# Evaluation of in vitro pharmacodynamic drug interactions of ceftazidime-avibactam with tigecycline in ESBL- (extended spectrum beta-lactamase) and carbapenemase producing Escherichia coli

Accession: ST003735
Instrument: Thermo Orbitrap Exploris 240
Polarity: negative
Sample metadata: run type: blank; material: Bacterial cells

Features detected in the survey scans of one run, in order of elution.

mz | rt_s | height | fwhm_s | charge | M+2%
155.0019 | 840 | 6.1e5 | 4 | - | -
389.1685 | 840 | 3.9e4 | 8 | - | -
305.0233 | 840 | 2.8e4 | 250 | - | -
141.0171 | 842 | 1.7e6 | 4 | - | -
146.9661 | 842 | 9.7e5 | 8 | - | -
96.9764 | 843 | 2.7e4 | 14 | - | -
179.0383 | 844 | 1.4e5 | 32 | - | -
116.9726 | 845 | 8.9e4 | 68 | - | -
83.0252 | 846 | 3.8e5 | 18 | - | -
133.0144 | 847 | 2.2e5 | 25 | - | -
61.0182 | 850 | 1.9e6 | 6 | - | -
162.9401 | 850 | 2.6e4 | 54 | - | -
141.0171 | 851 | 1.6e6 | 9 | - | -
156.9911 | 851 | 3.8e5 | 10 | - | -
133.0144 | 851 | 2.2e5 | 3 | - | -
61.9950 | 854 | 4.0e4 | 6 | - | -
171.0680 | 855 | 2.6e4 | 15 | - | -
61.0182 | 855 | 1.9e6 | 3 | - | -
146.9661 | 856 | 9.9e5 | 19 | - | -
89.0245 | 856 | 3.0e5 | 5 | - | -
134.8948 | 856 | 2.4e5 | 3 | - | -
156.9911 | 857 | 3.8e5 | 17 | - | -
61.9817 | 857 | 4.6e4 | 13 | - | -
89.0245 | 858 | 3.1e5 | 3 | - | -
121.9442 | 859 | 3.4e4 | 111 | - | -
89.0245 | 860 | 2.9e5 | 2 | - | -
83.0252 | 861 | 4.1e5 | 12 | - | -
65.0146 | 861 | 1.8e5 | 19 | - | -
106.0412 | 861 | 1.2e5 | 4 | - | -
61.0182 | 862 | 1.9e6 | 7 | - | -
141.0171 | 863 | 1.6e6 | 4 | - | -
146.9661 | 863 | 9.8e5 | 16 | - | -
89.0245 | 864 | 3.2e5 | 7 | - | -
179.0384 | 865 | 1.4e5 | 9 | - | -
61.9950 | 865 | 4.4e4 | 3 | - | -
141.0171 | 865 | 1.6e6 | 2 | - | -
61.0182 | 867 | 1.8e6 | 5 | - | -
60.0181 | 867 | 8.9e4 | 5 | - | -
141.0171 | 868 | 1.5e6 | 4 | - | -
155.0020 | 868 | 6.7e5 | 22 | - | -
119.0171 | 868 | 2.0e5 | 152 | - | -
133.0144 | 868 | 2.5e5 | 19 | - | -
119.0351 | 869 | 5.3e4 | 287 | - | -
61.0211 | 869 | 4.7e4 | 4 | - | -
156.9911 | 870 | 3.6e5 | 6 | - | -
136.8634 | 870 | 4.4e4 | 45 | - | -
61.0182 | 871 | 1.9e6 | 5 | - | -
83.0252 | 871 | 4.1e5 | 9 | - | -
89.0245 | 871 | 3.0e5 | 6 | - | -
182.9217 | 871 | 2.9e4 | 15 | - | -
65.0146 | 873 | 1.8e5 | 8 | 1 | -
132.8680 | 875 | 1.7e5 | 64 | - | -
141.0171 | 877 | 1.5e6 | 8 | - | -
91.0303 | 877 | 7.8e4 | 32 | - | -
171.0679 | 878 | 2.8e4 | 4 | - | -
155.0019 | 878 | 6.5e5 | 6 | - | -
89.0245 | 878 | 3.1e5 | 14 | - | -
133.0144 | 878 | 2.8e5 | 9 | - | -
179.0383 | 878 | 1.4e5 | 22 | - | -
60.0201 | 878 | 4.2e4 | 3 | - | -
61.9816 | 880 | 4.4e4 | 10 | - | -
61.0182 | 880 | 1.9e6 | 2 | - | -
182.9218 | 880 | 2.8e4 | 6 | - | -
83.0251 | 881 | 4.0e5 | 6 | - | -
73.0296 | 882 | 4.3e5 | 12 | - | -
83.0251 | 883 | 3.8e5 | 5 | - | -
171.0679 | 884 | 2.6e4 | 7 | - | -
155.0019 | 886 | 6.5e5 | 4 | - | -
182.9217 | 886 | 2.6e4 | 9 | - | -
156.9910 | 887 | 3.8e5 | 13 | - | -
119.9471 | 887 | 8.8e4 | 160 | - | -
83.0251 | 889 | 4.0e5 | 3 | - | -
156.9910 | 890 | 3.7e5 | 2 | - | -
65.0146 | 891 | 1.8e5 | 8 | 1 | -
106.0412 | 891 | 1.3e5 | 3 | - | -
89.0245 | 892 | 3.2e5 | 8 | - | -
116.9287 | 893 | 3.4e5 | 6 | - | -
171.0680 | 895 | 2.7e4 | 10 | - | -
83.0251 | 895 | 4.4e5 | 10 | - | -
156.9910 | 895 | 3.8e5 | 20 | - | -
116.9286 | 897 | 3.5e5 | 3 | - | -
136.8633 | 897 | 5.1e4 | 12 | - | -
146.9661 | 900 | 8.9e5 | 8 | - | -
182.9217 | 900 | 3.0e4 | 15 | - | -
134.8948 | 904 | 2.3e5 | 16 | - | -
61.0182 | 905 | 1.9e6 | 3 | - | -
141.0171 | 906 | 1.5e6 | 4 | - | -
73.0295 | 906 | 4.6e5 | 18 | - | -
116.9726 | 906 | 8.8e4 | 218 | - | -
179.0383 | 907 | 1.5e5 | 21 | - | -
146.9661 | 908 | 8.6e5 | 12 | - | -
91.0302 | 909 | 7.8e4 | 38 | - | -
155.0019 | 910 | 7.1e5 | 18 | - | -
73.0296 | 910 | 4.4e5 | 14 | - | -
89.0246 | 910 | 2.8e5 | 4 | - | -
141.0171 | 911 | 1.5e6 | 5 | - | -
61.9950 | 911 | 4.1e4 | 4 | - | -
61.9819 | 912 | 3.7e4 | 4 | - | -
182.9215 | 914 | 2.6e4 | 6 | - | -
65.0146 | 914 | 2.0e5 | 13 | 1 | -
106.0412 | 914 | 1.3e5 | 2 | - | -
61.0209 | 915 | 4.3e4 | 2 | - | -
60.0201 | 915 | 4.2e4 | 4 | - | -
141.0171 | 916 | 1.5e6 | 6 | - | -
89.0245 | 916 | 3.3e5 | 9 | - | -
136.8634 | 917 | 4.8e4 | 33 | - | -
133.0144 | 917 | 3.1e5 | 26 | - | -
61.0182 | 919 | 1.9e6 | 10 | - | -
156.9911 | 920 | 3.5e5 | 4 | - | -
61.0182 | 920 | 1.9e6 | 3 | - | -
141.0171 | 920 | 1.5e6 | 10 | - | -
155.0020 | 920 | 6.8e5 | 4 | - | -
134.8950 | 920 | 2.1e5 | 5 | - | -
65.0146 | 920 | 1.8e5 | 7 | - | -
179.0384 | 920 | 1.4e5 | 9 | - | -
61.0182 | 922 | 1.9e6 | 2 | - | -
83.0252 | 922 | 4.4e5 | 4 | - | -
73.0296 | 923 | 4.3e5 | 6 | - | -
106.0412 | 923 | 1.2e5 | 6 | - | -
61.0182 | 924 | 1.9e6 | 2 | - | -
171.0680 | 924 | 3.2e4 | 43 | - | -
61.0205 | 925 | 5.3e4 | 8 | - | -
60.0201 | 927 | 4.9e4 | 4 | - | -
61.0182 | 927 | 1.9e6 | 3 | - | -
156.9911 | 927 | 3.7e5 | 8 | - | -
60.0162 | 927 | 3.1e4 | 3 | - | -
234.8724 | 928 | 1.4e5 | 14 | - | -
242.8729 | 928 | 9.1e4 | 13 | - | -
239.8717 | 928 | 8.6e4 | 17 | - | -
164.8957 | 928 | 6.4e4 | 13 | - | -
61.9819 | 928 | 4.1e4 | 6 | - | -
204.9042 | 928 | 3.3e4 | 13 | - | -
238.8703 | 929 | 1.8e5 | 14 | - | -
162.8937 | 929 | 1.7e5 | 12 | - | -
237.8714 | 929 | 1.6e5 | 14 | - | -
236.8707 | 929 | 8.7e4 | 13 | - | -
240.8710 | 929 | 2.3e5 | 14 | - | -
160.8929 | 929 | 1.1e5 | 14 | - | -
156.8951 | 929 | 8.9e4 | 13 | - | -
161.8943 | 929 | 6.7e4 | 13 | - | -
158.8933 | 929 | 5.5e4 | 14 | - | -
61.0182 | 930 | 1.9e6 | 4 | - | -
83.0252 | 930 | 4.3e5 | 8 | - | -
106.0412 | 930 | 1.4e5 | 3 | - | -
159.8941 | 930 | 9.6e4 | 9 | - | -
73.0296 | 930 | 4.4e5 | 5 | - | -
91.0303 | 931 | 7.9e4 | 31 | - | -
238.8919 | 931 | 4.5e4 | 43 | - | -
156.9911 | 932 | 3.7e5 | 7 | - | -
61.0182 | 935 | 1.9e6 | 6 | - | -
73.0296 | 935 | 4.3e5 | 2 | - | -
141.0171 | 935 | 1.5e6 | 7 | - | -
155.0020 | 935 | 7.1e5 | 19 | - | -
65.0146 | 935 | 1.7e5 | 23 | - | -
61.0182 | 937 | 1.9e6 | 3 | - | -
182.9217 | 937 | 2.6e4 | 6 | - | -
133.0144 | 938 | 2.8e5 | 12 | - | -
173.9578 | 939 | 5.5e4 | 112 | - | -
61.0182 | 939 | 1.9e6 | 5 | - | -
73.0296 | 940 | 4.5e5 | 9 | - | -
61.0182 | 942 | 1.8e6 | 3 | - | -
141.0171 | 943 | 1.5e6 | 12 | - | -
159.8941 | 944 | 4.5e4 | 9 | - | -
61.9820 | 944 | 4.1e4 | 13 | - | -
73.0296 | 944 | 4.3e5 | 9 | - | -
83.0251 | 945 | 4.0e5 | 4 | - | -
156.9911 | 945 | 3.6e5 | 10 | - | -
61.0206 | 945 | 6.5e4 | 11 | - | -
171.0680 | 945 | 2.8e4 | 20 | - | -
155.0020 | 946 | 7.1e5 | 12 | - | -
89.0245 | 948 | 3.6e5 | 9 | - | -
73.0296 | 950 | 4.6e5 | 6 | - | -
156.9911 | 950 | 3.5e5 | 3 | - | -
65.0146 | 950 | 1.7e5 | 9 | - | -
136.8634 | 950 | 4.6e4 | 9 | - | -
174.9927 | 950 | 2.9e4 | 54 | - | -
83.0252 | 953 | 4.2e5 | 11 | - | -
146.9661 | 954 | 5.8e5 | 4 | - | -
61.0182 | 955 | 1.8e6 | 8 | - | -
89.0245 | 955 | 3.6e5 | 6 | - | -
141.0171 | 955 | 1.5e6 | 5 | - | -
179.0384 | 955 | 1.5e5 | 55 | - | -
73.0296 | 958 | 4.2e5 | 13 | - | -
61.0206 | 958 | 6.5e4 | 14 | - | -
60.0201 | 959 | 4.3e4 | 4 | - | -
215.0330 | 960 | 4.8e4 | 72 | - | -
136.8634 | 960 | 3.3e4 | 7 | - | -
141.0171 | 962 | 1.5e6 | 7 | - | -
146.9662 | 962 | 5.5e5 | 18 | - | -
89.0245 | 964 | 3.7e5 | 11 | - | -
61.0182 | 966 | 1.9e6 | 8 | - | -
83.0252 | 967 | 4.4e5 | 26 | - | -
180.8403 | 967 | 2.7e4 | 10 | - | -
122.0249 | 967 | 2.6e4 | 19 | - | -
61.0182 | 968 | 1.8e6 | 3 | - | -
73.0296 | 969 | 4.2e5 | 5 | - | -
61.0182 | 970 | 1.9e6 | 4 | - | -
165.0195 | 970 | 3.4e5 | 116 | - | -
278.0007 | 970 | 1.7e5 | 259 | - | -
521.9837 | 970 | 3.1e4 | 26 | - | -
